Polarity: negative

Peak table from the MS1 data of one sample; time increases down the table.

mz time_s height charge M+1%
593.157 935 1.2e1 - -
868.554 936 1.9e1 - -
750.456 936 7.3e0 - -
184.891 936 6.7e0 - -
758.453 937 2.0e1 - -
698.426 937 1.5e1 - -
145.902 938 1.3e1 - -
216.848 938 1.0e1 - -
716.444 939 1.6e1 - -
634.404 939 1.5e1 - -
238.868 939 1.3e1 - -
744.466 940 1.2e1 - -
766.381 940 1.1e1 - -
176.846 941 2.0e1 - -
293.182 941 1.5e1 - -
262.810 941 9.6e0 - -
225.797 941 6.1e0 - -
714.185 942 1.5e1 - -
730.494 943 1.9e1 - -
806.423 943 1.1e1 - -
762.461 943 8.1e0 - -
674.444 943 7.1e0 - -
1012.427 943 5.1e0 - -
604.334 944 1.6e1 - -
828.377 944 1.3e1 - -
704.459 944 1.2e1 - -
658.396 944 1.1e1 - -
754.501 944 1.0e1 - -
425.259 944 9.1e0 - -
800.360 945 1.2e1 - -
145.898 945 1.2e1 - -
803.571 946 1.9e1 - -
927.482 946 1.3e1 - -
501.140 946 1.1e1 - -
255.233 946 1.1e1 - -
902.468 947 1.2e1 - -
486.285 947 1.2e1 - -
735.463 947 1.1e1 - -
125.931 947 9.1e0 - -
237.878 947 7.1e0 - -
